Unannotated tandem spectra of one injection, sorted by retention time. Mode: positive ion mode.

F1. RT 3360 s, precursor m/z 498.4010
241.155 (5), 244.202 (5), 255.172 (8), 337.213 (30), 354.240 (25), 355.224 (22), 371.267 (8), 372.251 (6), 382.235 (13), 452.993 (5), 453.342 (4), 454.348 (27), 463.332 (4), 464.277 (4), 471.355 (9), 480.989 (5), 481.103 (7), 481.304 (44), 481.340 (100), 482.287 (15), 482.321 (11), 482.345 (24)

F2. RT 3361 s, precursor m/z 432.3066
318.920 (2), 320.920 (10), 322.916 (5), 351.217 (4), 369.190 (2), 386.087 (10), 387.091 (96), 387.179 (2), 388.082 (6), 396.051 (21), 397.053 (4), 414.080 (100), 414.148 (4), 414.219 (2), 415.064 (7)

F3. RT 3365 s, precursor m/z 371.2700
227.175 (4), 244.202 (12), 336.228 (9), 337.212 (34), 338.216 (7), 339.218 (4), 353.255 (6), 354.239 (100)

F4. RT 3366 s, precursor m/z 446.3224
365.196 (10), 383.088 (7), 383.207 (4), 401.176 (3), 401.228 (2), 411.062 (4), 428.008 (100), 428.051 (3), 428.064 (3), 428.113 (3), 428.299 (3), 429.003 (33), 429.072 (15), 437.331 (3), 437.805 (3), 437.819 (3), 438.324 (2)

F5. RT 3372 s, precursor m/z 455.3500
209.165 (22), 210.149 (6), 210.168 (20), 211.152 (5), 226.191 (8), 227.195 (7), 327.284 (3), 336.228 (8), 337.232 (23), 344.310 (2), 418.326 (7), 436.336 (100), 437.339 (6), 455.350 (94)

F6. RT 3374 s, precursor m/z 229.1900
60.921 (3), 68.052 (3), 75.914 (3), 78.086 (3), 108.045 (9), 119.071 (3), 129.096 (3), 139.022 (3), 141.848 (4), 151.039 (8), 183.841 (4), 184.134 (4), 194.228 (4), 209.165 (24), 211.152 (18), 211.172 (100), 212.082 (8), 212.165 (53), 212.980 (33)

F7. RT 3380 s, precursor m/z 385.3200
175.003 (15), 210.079 (5), 226.144 (8), 240.160 (7), 241.155 (9), 255.171 (5), 258.181 (7), 335.196 (5), 337.213 (4), 350.066 (5), 350.207 (4), 353.207 (49), 354.239 (5), 362.770 (6), 367.092 (9), 367.220 (17), 367.239 (7), 367.272 (5), 368.077 (100), 368.218 (12), 368.254 (23), 375.760 (7)

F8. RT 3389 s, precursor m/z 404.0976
227.176 (2), 277.155 (2), 279.174 (3), 331.254 (3), 331.745 (5), 337.214 (4), 338.215 (3), 339.218 (8), 359.059 (13), 369.238 (3), 370.242 (8), 371.244 (63), 372.247 (17), 385.082 (90), 385.232 (6), 385.966 (2), 386.085 (100), 386.236 (17), 386.278 (2), 394.786 (8), 395.277 (31), 395.779 (3)

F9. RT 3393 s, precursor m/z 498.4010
149.821 (4), 210.150 (5), 241.157 (6), 255.171 (11), 272.198 (5), 337.213 (26), 354.240 (22), 355.223 (24), 371.267 (7), 372.252 (8), 382.236 (15), 453.345 (5), 454.348 (26), 463.296 (4), 464.273 (5), 480.989 (6), 481.106 (10), 481.304 (49), 481.340 (100), 482.287 (14), 482.322 (8), 482.345 (27)

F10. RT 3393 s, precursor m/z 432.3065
320.920 (5), 322.917 (4), 351.215 (3), 386.087 (14), 387.091 (100), 387.134 (11), 387.184 (3), 388.082 (6), 396.050 (20), 397.053 (4), 400.216 (4), 414.079 (73), 414.144 (3), 415.064 (6), 423.805 (3)

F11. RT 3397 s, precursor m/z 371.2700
227.175 (4), 244.202 (13), 336.228 (10), 337.212 (37), 338.216 (3), 339.218 (3), 353.256 (6), 354.238 (100)

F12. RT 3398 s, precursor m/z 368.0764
322.035 (2), 336.228 (18), 337.212 (5), 350.066 (100), 351.069 (55)

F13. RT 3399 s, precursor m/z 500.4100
210.149 (9), 227.176 (4), 228.160 (4), 242.139 (3), 242.175 (5), 259.202 (22), 337.212 (56), 340.260 (7), 341.244 (5), 355.223 (18), 369.238 (100), 450.296 (4), 468.307 (43), 481.338 (4), 482.283 (2), 482.322 (38)

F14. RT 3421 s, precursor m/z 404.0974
245.186 (3), 279.174 (3), 331.745 (6), 337.212 (2), 338.734 (3), 341.196 (3), 359.059 (19), 369.238 (3), 370.243 (3), 371.245 (20), 372.247 (8), 385.082 (100), 385.232 (9), 385.960 (3), 386.085 (93), 386.236 (34), 386.279 (5), 387.076 (3), 394.787 (6), 395.277 (42), 395.780 (5), 404.094 (3)

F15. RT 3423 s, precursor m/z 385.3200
175.003 (13), 226.144 (6), 240.160 (7), 241.155 (11), 255.170 (6), 258.181 (9), 313.097 (4), 337.212 (5), 350.066 (4), 350.207 (4), 353.207 (57), 354.239 (8), 362.770 (11), 367.092 (11), 367.219 (13), 367.238 (7), 367.273 (5), 368.077 (100), 368.218 (15), 368.254 (32), 375.760 (6), 376.273 (4)

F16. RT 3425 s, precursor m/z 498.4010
239.124 (5), 255.171 (11), 272.198 (6), 337.214 (20), 338.217 (4), 354.241 (18), 355.224 (18), 371.266 (6), 372.252 (10), 382.234 (15), 436.290 (4), 454.349 (28), 463.294 (6), 464.277 (5), 480.991 (5), 481.110 (11), 481.126 (11), 481.304 (40), 481.340 (100), 482.289 (15), 482.319 (8), 482.346 (24)

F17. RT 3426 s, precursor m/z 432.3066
320.920 (7), 322.916 (3), 332.196 (2), 352.187 (3), 386.087 (11), 387.091 (100), 387.134 (11), 387.182 (5), 388.082 (4), 396.051 (22), 397.054 (4), 414.080 (72), 414.149 (3), 415.065 (6)

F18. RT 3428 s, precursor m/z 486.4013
210.149 (7), 227.176 (4), 242.139 (3), 244.202 (7), 245.186 (7), 245.206 (4), 259.202 (9), 337.212 (55), 338.216 (22), 354.239 (16), 355.223 (56), 356.226 (15), 358.270 (5), 359.274 (5), 369.238 (23), 450.295 (5), 450.316 (6), 454.291 (19), 454.327 (6), 467.323 (13), 468.305 (100), 469.310 (51)

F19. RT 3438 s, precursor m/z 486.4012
210.150 (3), 244.202 (7), 245.186 (5), 246.189 (5), 337.211 (12), 338.216 (34), 339.218 (12), 354.241 (4), 355.223 (14), 356.227 (43), 357.229 (9), 359.273 (5), 370.243 (5), 414.138 (4), 451.318 (7), 455.295 (6), 455.330 (6), 459.098 (10), 469.103 (8), 469.309 (100), 470.085 (3), 470.312 (39)

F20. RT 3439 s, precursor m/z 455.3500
209.165 (23), 210.149 (6), 210.168 (21), 211.152 (5), 226.191 (7), 227.195 (7), 327.284 (4), 336.228 (8), 337.232 (23), 418.326 (8), 436.336 (98), 437.339 (5), 455.350 (100)

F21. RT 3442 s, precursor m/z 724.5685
226.240 (6), 337.206 (8), 355.224 (5), 447.424 (5), 505.103 (13), 506.108 (26), 523.115 (46), 524.119 (100), 553.215 (7), 616.168 (7), 651.412 (7), 670.064 (46), 671.066 (10), 679.121 (8), 679.414 (17), 691.426 (6), 696.125 (5), 701.439 (6), 706.074 (6), 706.459 (16), 706.504 (12), 711.613 (6)

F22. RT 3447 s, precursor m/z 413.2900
210.149 (6), 227.175 (4), 228.159 (4), 245.186 (3), 331.746 (18), 332.248 (5), 337.212 (6), 340.259 (3), 340.751 (21), 341.253 (9), 347.741 (2), 349.265 (3), 355.223 (4), 368.077 (9), 395.124 (7), 395.278 (46), 395.780 (19), 404.283 (100), 404.785 (57)

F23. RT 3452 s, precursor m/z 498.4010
453.345 (100), 480.129 (21), 480.309 (2), 480.356 (3), 481.341 (14)

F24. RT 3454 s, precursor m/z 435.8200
182.154 (3), 209.165 (29), 210.149 (20), 226.191 (49), 228.159 (6), 309.254 (4), 335.244 (8), 336.228 (100), 337.231 (3), 417.322 (37)

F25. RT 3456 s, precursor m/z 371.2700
227.175 (4), 244.202 (14), 336.228 (10), 337.212 (38), 338.216 (3), 339.219 (3), 353.255 (6), 354.239 (100)

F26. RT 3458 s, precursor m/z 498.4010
255.172 (10), 302.208 (12), 302.244 (6), 314.282 (13), 337.213 (31), 354.240 (25), 355.225 (20), 371.267 (8), 382.234 (13), 412.246 (12), 412.282 (9), 424.319 (29), 453.346 (5), 454.291 (5), 454.350 (16), 481.132 (20), 481.304 (36), 481.340 (100), 481.378 (51), 482.287 (12), 482.320 (7), 482.345 (20)

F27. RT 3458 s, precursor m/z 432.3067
320.919 (5), 322.916 (3), 332.197 (4), 351.217 (3), 370.072 (2), 386.087 (14), 387.091 (100), 387.136 (3), 387.180 (9), 388.082 (6), 396.050 (23), 397.053 (5), 414.079 (74), 414.148 (4), 415.065 (9)

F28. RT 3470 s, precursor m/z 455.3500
209.165 (22), 210.149 (6), 210.168 (22), 211.152 (5), 226.191 (8), 227.195 (7), 327.284 (4), 336.228 (8), 337.232 (23), 344.310 (2), 418.326 (8), 436.336 (95), 437.339 (7), 455.350 (100)

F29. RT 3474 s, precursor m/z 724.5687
282.115 (4), 284.299 (4), 293.310 (3), 505.105 (12), 506.108 (23), 523.115 (53), 524.119 (100), 580.411 (4), 616.173 (13), 631.151 (6), 636.145 (5), 650.904 (8), 670.064 (26), 671.066 (7), 679.122 (8), 679.412 (8), 696.125 (3), 701.427 (5), 706.205 (9), 706.458 (17), 707.513 (4), 715.423 (4)

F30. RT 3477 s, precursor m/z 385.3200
175.003 (9), 226.144 (5), 240.160 (4), 241.155 (8), 244.202 (3), 255.171 (4), 258.181 (8), 337.213 (4), 350.065 (6), 350.208 (4), 353.207 (41), 354.239 (6), 357.058 (4), 362.770 (8), 367.092 (10), 367.219 (9), 367.238 (8), 367.272 (5), 368.077 (100), 368.218 (13), 368.254 (27), 375.761 (3)

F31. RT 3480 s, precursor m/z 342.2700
128.107 (4), 145.134 (5), 170.154 (5), 198.149 (47), 210.149 (2), 227.176 (4), 254.186 (3), 255.170 (100), 314.280 (31), 324.265 (33), 342.275 (31)

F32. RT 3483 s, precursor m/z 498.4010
354.240 (2), 371.303 (2), 405.081 (3), 453.346 (100), 470.369 (2), 480.130 (27), 480.345 (8), 481.341 (11)

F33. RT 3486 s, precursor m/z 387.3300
210.149 (2), 227.175 (4), 228.159 (3), 242.175 (3), 337.212 (40), 355.223 (32), 369.238 (100)

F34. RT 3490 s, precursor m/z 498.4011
255.172 (6), 256.174 (6), 268.978 (5), 272.198 (14), 337.213 (46), 354.240 (35), 355.224 (32), 368.256 (5), 371.266 (8), 372.251 (14), 382.235 (22), 385.322 (7), 454.293 (9), 454.349 (21), 455.325 (12), 463.294 (11), 481.131 (36), 481.305 (100), 481.340 (97), 482.288 (19), 482.316 (7), 482.345 (23)

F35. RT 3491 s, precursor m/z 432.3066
320.919 (6), 322.915 (3), 332.197 (4), 386.087 (13), 387.091 (100), 387.137 (3), 387.181 (11), 388.082 (5), 396.050 (22), 397.053 (5), 414.080 (93), 414.147 (5), 415.065 (7)

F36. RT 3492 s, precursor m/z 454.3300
209.165 (31), 210.149 (7), 210.168 (3), 226.191 (10), 326.280 (2), 336.228 (21), 337.232 (4), 343.307 (2), 417.322 (5), 435.333 (100), 436.336 (44)

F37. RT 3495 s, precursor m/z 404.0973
135.081 (3), 173.096 (3), 209.117 (6), 210.149 (2), 227.175 (4), 245.185 (3), 331.746 (17), 337.212 (7), 340.259 (3), 340.750 (7), 354.213 (2), 358.056 (3), 359.059 (13), 371.244 (8), 385.082 (51), 385.233 (14), 386.083 (44), 386.237 (36), 386.282 (7), 394.769 (3), 395.278 (100), 395.779 (2)

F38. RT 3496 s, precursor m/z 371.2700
227.175 (4), 244.202 (14), 336.228 (11), 337.212 (40), 339.218 (3), 353.255 (6), 354.238 (100)

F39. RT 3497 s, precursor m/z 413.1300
210.149 (3), 297.253 (3), 331.746 (8), 337.212 (3), 340.259 (3), 340.751 (13), 347.741 (2), 349.264 (2), 350.066 (3), 355.223 (2), 368.077 (100), 377.113 (11), 384.050 (4), 394.083 (2), 394.343 (2), 395.066 (14), 395.124 (63), 395.278 (29), 395.779 (3), 403.791 (5), 404.283 (88), 404.785 (5)

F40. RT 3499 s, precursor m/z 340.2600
210.149 (29), 227.176 (19), 228.159 (5), 267.723 (4), 276.728 (100), 277.229 (14), 322.035 (3), 322.249 (4), 323.196 (2), 323.233 (16), 331.254 (64), 331.756 (9)

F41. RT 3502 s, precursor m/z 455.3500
182.154 (2), 209.165 (28), 210.149 (13), 210.168 (22), 211.152 (6), 226.191 (9), 227.195 (8), 228.159 (3), 327.284 (4), 336.228 (12), 337.232 (24), 344.310 (2), 418.326 (8), 436.336 (100), 437.340 (11), 455.351 (88)

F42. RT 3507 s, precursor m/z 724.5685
364.716 (2), 439.890 (3), 452.848 (3), 505.105 (10), 506.108 (20), 523.116 (37), 524.119 (100), 547.634 (3), 616.174 (38), 617.180 (4), 618.342 (4), 631.155 (5), 661.108 (3), 663.178 (3), 670.064 (17), 671.067 (7), 678.503 (4), 679.410 (6), 687.525 (3), 702.728 (3), 706.206 (8), 706.459 (9)

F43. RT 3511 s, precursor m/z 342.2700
128.107 (4), 145.134 (4), 170.154 (5), 198.149 (47), 210.149 (2), 227.175 (3), 254.186 (3), 255.170 (100), 277.731 (3), 314.280 (32), 324.264 (32), 342.275 (19)

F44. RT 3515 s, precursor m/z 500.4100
210.148 (12), 245.185 (8), 256.153 (9), 259.202 (21), 337.212 (85), 338.216 (35), 354.239 (21), 355.223 (66), 356.227 (11), 369.238 (94), 372.251 (12), 377.113 (42), 383.237 (16), 455.321 (49), 468.306 (43), 482.113 (14), 482.150 (14), 482.283 (46), 482.298 (44), 482.324 (79), 482.346 (100), 483.317 (26)

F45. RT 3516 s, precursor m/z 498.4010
422.291 (2), 453.345 (100), 480.128 (12), 480.359 (3), 481.341 (12)

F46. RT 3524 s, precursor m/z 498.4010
255.172 (11), 336.219 (6), 337.214 (28), 354.239 (21), 355.225 (21), 368.255 (5), 371.267 (9), 372.252 (7), 372.307 (4), 382.234 (14), 423.295 (8), 453.342 (10), 454.293 (4), 454.348 (21), 471.355 (8), 480.986 (4), 481.130 (16), 481.305 (42), 481.340 (100), 482.288 (20), 482.316 (8), 482.345 (26)

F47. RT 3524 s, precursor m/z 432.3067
320.919 (7), 322.915 (3), 332.197 (4), 333.200 (3), 351.216 (3), 369.149 (4), 369.189 (3), 386.087 (13), 387.091 (100), 387.136 (4), 387.181 (20), 388.082 (4), 396.051 (17), 397.053 (2), 414.080 (95), 414.147 (5), 415.064 (7)

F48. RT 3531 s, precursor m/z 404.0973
173.097 (2), 209.118 (3), 210.149 (4), 227.176 (3), 245.186 (3), 307.202 (3), 331.746 (18), 337.212 (8), 337.728 (3), 340.752 (9), 341.046 (2), 341.195 (3), 358.056 (2), 359.059 (18), 372.220 (2), 385.082 (86), 385.233 (11), 386.083 (72), 386.236 (29), 386.281 (5), 395.278 (100), 395.781 (4)

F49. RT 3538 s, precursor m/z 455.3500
209.165 (23), 210.149 (6), 210.168 (22), 211.152 (6), 226.191 (8), 227.195 (7), 327.284 (4), 336.228 (9), 337.232 (24), 344.310 (2), 418.326 (8), 436.336 (97), 437.339 (7), 455.349 (100)

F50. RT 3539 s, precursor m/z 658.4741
201.102 (14), 256.060 (4), 319.119 (4), 337.211 (3), 355.222 (3), 368.077 (5), 418.256 (3), 435.336 (3), 450.103 (4), 485.335 (4), 499.350 (3), 505.102 (16), 523.113 (100), 562.399 (3), 614.129 (4), 614.178 (11), 623.107 (38), 623.368 (4), 641.119 (33), 641.374 (41), 641.476 (8), 642.116 (6)

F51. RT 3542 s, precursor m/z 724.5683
259.042 (3), 288.685 (3), 297.314 (3), 348.114 (3), 448.306 (3), 470.374 (3), 471.351 (3), 505.102 (12), 506.106 (25), 523.113 (50), 524.117 (100), 616.172 (16), 631.153 (4), 650.908 (3), 661.107 (3), 670.061 (28), 671.065 (6), 679.116 (7), 679.411 (8), 686.199 (4), 706.200 (12), 723.062 (3)

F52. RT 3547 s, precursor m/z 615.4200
210.149 (5), 211.152 (3), 337.213 (12), 338.216 (16), 355.223 (5), 356.226 (6), 369.239 (9), 370.242 (14), 436.337 (4), 437.320 (4), 453.344 (3), 454.348 (8), 455.331 (6), 469.347 (5), 564.384 (18), 565.387 (3), 578.400 (6), 582.395 (22), 583.398 (6), 596.410 (100), 597.413 (31), 615.423 (78)

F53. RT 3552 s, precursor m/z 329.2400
114.091 (18), 170.154 (12), 198.149 (100), 224.128 (6), 242.139 (41), 311.233 (14), 329.243 (49)

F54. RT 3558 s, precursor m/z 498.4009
242.155 (7), 255.171 (8), 272.198 (8), 337.214 (36), 354.240 (29), 355.224 (24), 369.219 (99), 371.267 (7), 372.250 (9), 382.235 (21), 453.305 (6), 453.339 (7), 454.293 (12), 454.350 (19), 463.290 (5), 480.990 (7), 481.105 (13), 481.304 (100), 481.339 (98), 482.282 (21), 482.312 (9), 482.345 (31)

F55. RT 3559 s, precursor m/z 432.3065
320.919 (6), 322.916 (4), 332.197 (6), 333.200 (3), 369.148 (2), 369.190 (3), 386.087 (10), 387.091 (90), 387.137 (2), 387.180 (23), 388.080 (4), 396.051 (16), 397.054 (3), 413.291 (3), 414.080 (100), 415.066 (5)

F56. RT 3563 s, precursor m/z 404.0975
186.136 (5), 187.139 (4), 209.117 (5), 210.150 (4), 228.184 (11), 229.185 (5), 255.170 (5), 327.251 (43), 328.255 (72), 330.272 (4), 331.746 (14), 337.210 (5), 357.262 (20), 358.266 (39), 359.058 (9), 360.051 (5), 385.082 (31), 385.233 (8), 386.083 (95), 386.236 (23), 394.770 (6), 395.278 (100)

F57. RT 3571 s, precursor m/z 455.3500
209.165 (23), 210.149 (6), 210.168 (22), 211.152 (6), 226.191 (8), 227.195 (7), 327.284 (4), 336.228 (8), 337.232 (23), 344.310 (2), 418.326 (8), 436.336 (100), 437.339 (10), 455.350 (99)

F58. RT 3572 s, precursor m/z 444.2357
149.036 (2), 157.086 (2), 159.102 (7), 167.047 (3), 177.068 (7), 215.128 (5), 223.073 (3), 233.138 (10), 241.084 (4), 249.089 (2), 251.104 (10), 269.115 (8), 307.131 (7), 315.120 (2), 325.141 (17), 343.152 (12), 399.178 (100), 426.097 (4), 426.260 (2), 426.297 (5)

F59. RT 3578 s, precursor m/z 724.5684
348.119 (3), 404.817 (3), 456.953 (3), 486.979 (3), 505.101 (13), 506.106 (29), 523.113 (44), 524.117 (100), 548.615 (3), 583.618 (3), 591.743 (3), 616.170 (11), 631.153 (6), 661.111 (4), 670.061 (26), 671.066 (5), 678.503 (6), 679.114 (5), 679.411 (8), 706.203 (7), 706.492 (7), 707.099 (4)

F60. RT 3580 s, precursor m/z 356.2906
198.149 (9), 210.149 (3), 211.152 (3), 228.159 (2), 241.155 (6), 269.149 (4), 269.186 (15), 282.194 (7), 284.209 (2), 290.707 (7), 291.199 (3), 338.216 (100), 338.247 (4), 338.281 (7), 339.191 (5), 339.217 (4), 347.249 (20), 347.741 (36)

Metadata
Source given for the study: environmental samples
MS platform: LTQ Orbitrap Velos Pro
Sample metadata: setting: Laurel stream; time: day 0; health: hydraulic fracturing impacted; treatment: DBNPA biocide; material: stream water; microcosm type: abiotic
Title: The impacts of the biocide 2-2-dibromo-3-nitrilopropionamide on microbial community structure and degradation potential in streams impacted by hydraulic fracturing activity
